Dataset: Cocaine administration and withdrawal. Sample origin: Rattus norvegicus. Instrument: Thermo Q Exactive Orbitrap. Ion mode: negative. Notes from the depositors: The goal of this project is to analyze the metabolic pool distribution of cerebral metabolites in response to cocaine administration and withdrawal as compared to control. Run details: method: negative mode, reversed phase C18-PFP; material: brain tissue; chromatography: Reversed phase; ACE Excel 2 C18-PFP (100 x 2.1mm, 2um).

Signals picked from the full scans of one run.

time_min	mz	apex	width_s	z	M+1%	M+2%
0.62	542.0	4.1e4	2	-	-	-
0.62	793.9	4.0e4	2	-	-	-
0.62	830.0	3.3e4	2	-	-	-
0.62	581.9	3.3e4	2	-	-	-
0.62	483.9	3.2e4	2	-	-	-
0.62	257.3	2.9e4	3	-	-	-
0.62	193.0	2.9e4	2	-	-	-
0.62	658.9	2.5e4	3	-	-	-
0.62	948.0	2.4e4	2	-	-	-
0.62	618.9	2.4e4	2	-	-	-
0.62	477.9	2.3e4	2	-	-	-
0.62	666.9	2.2e4	5	-	-	-
0.62	747.8	2.1e4	2	-	-	-
0.62	724.9	1.9e4	4	-	-	-
0.62	337.1	1.9e4	3	-	-	-
0.62	807.9	1.8e4	5	-	-	-
0.62	978.0	1.7e4	2	-	-	-
0.62	654.0	1.7e4	2	-	-	-
0.62	295.1	1.6e4	2	-	-	-
0.62	771.9	1.5e4	2	1	40	-
0.62	315.0	1.5e4	2	-	-	-
0.62	982.8	1.4e4	2	-	-	-
0.62	890.9	1.2e4	2	-	-	-
0.62	727.1	1.2e4	3	-	-	-
0.62	877.8	9.4e3	2	-	-	-
0.62	360.3	2.3e4	1	-	-	-
0.62	872.0	1.2e4	2	-	-	-
0.62	176.1	1.2e4	2	-	-	-
0.63	328.1	3.2e4	4	-	-	-
0.63	309.0	1.9e4	1	-	-	-
0.63	915.8	1.6e4	5	-	-	-
0.63	454.0	1.6e4	6	-	-	-
0.63	522.0	1.1e4	3	-	-	-
0.64	271.0	3.3e4	2	-	-	-
0.64	512.9	2.8e4	2	-	-	-
0.64	752.9	2.4e4	2	-	-	-
0.64	272.1	2.3e4	2	-	-	-
0.64	567.9	2.3e4	4	-	-	-
0.64	769.0	2.2e4	5	-	-	-
0.64	768.0	2.0e4	5	-	-	-
0.64	790.9	1.6e4	4	-	-	-
0.64	764.8	1.6e4	5	-	-	-
0.64	274.1	1.4e4	2	-	-	-
0.64	338.1	1.1e4	6	-	-	-
0.64	314.1	4.2e4	4	-	-	-
0.64	644.1	4.0e4	2	1	53	-
0.64	288.9	3.0e4	4	-	-	-
0.64	429.7	3.0e4	2	-	-	-
0.64	377.1	3.0e4	3	-	-	-
0.64	383.0	2.9e4	2	-	-	-
0.64	456.8	2.8e4	5	-	-	-
0.64	841.8	2.7e4	2	-	-	-
0.64	784.0	2.7e4	3	1	75	-
0.64	685.0	2.7e4	2	-	-	-
0.64	770.2	2.5e4	3	-	-	-
0.64	339.1	2.5e4	6	-	-	-
0.64	956.9	2.5e4	2	-	-	-
0.64	842.9	2.4e4	4	-	-	-
0.64	716.8	2.4e4	4	-	-	-
0.64	468.0	2.3e4	3	-	-	-
0.64	494.8	2.3e4	3	-	-	-
0.64	641.9	2.2e4	1	-	-	-
0.64	433.0	2.2e4	2	-	-	-
0.64	952.6	2.1e4	4	-	-	-
0.64	669.0	2.0e4	2	-	-	-
0.64	545.0	1.9e4	4	-	-	-
0.64	696.8	1.9e4	5	-	-	-
0.64	858.1	1.8e4	5	-	-	-
0.64	893.7	1.8e4	5	-	-	-
0.64	808.9	1.8e4	1	-	-	-
0.64	479.0	1.7e4	5	-	-	-
0.64	560.0	1.7e4	4	-	-	-
0.64	578.0	1.6e4	3	-	-	-
0.64	517.7	1.5e4	3	-	-	-
0.64	380.0	1.4e4	5	-	-	-
0.64	711.8	1.2e4	4	-	-	-
0.64	752.0	1.2e4	5	-	-	-
0.65	398.1	4.2e4	3	-	-	-
0.65	423.1	3.9e4	3	1	36	30
0.65	291.2	3.6e4	2	-	-	-
0.65	534.9	3.6e4	3	-	-	-
0.65	563.9	3.6e4	4	-	-	-
0.65	488.9	3.6e4	3	-	-	-
0.65	351.9	3.4e4	3	-	-	-
0.65	319.9	3.4e4	2	-	-	-
0.65	557.8	3.3e4	2	1	52	-
0.65	662.9	3.3e4	2	1	62	-
0.65	801.8	3.2e4	6	-	-	-
0.65	587.0	3.1e4	3	-	-	-
0.65	457.9	3.1e4	4	-	-	-
0.65	863.1	3.0e4	3	-	-	-
0.65	702.0	2.9e4	2	-	-	-
0.65	350.0	2.9e4	4	-	-	-
0.65	794.9	2.9e4	3	1	67	-
0.65	419.9	2.9e4	3	-	-	-
0.65	900.7	2.8e4	4	-	-	-
0.65	951.3	2.8e4	3	-	-	-
0.65	630.7	2.8e4	3	-	-	-
0.65	620.1	2.8e4	3	1	53	-
0.65	320.9	2.8e4	3	-	-	-
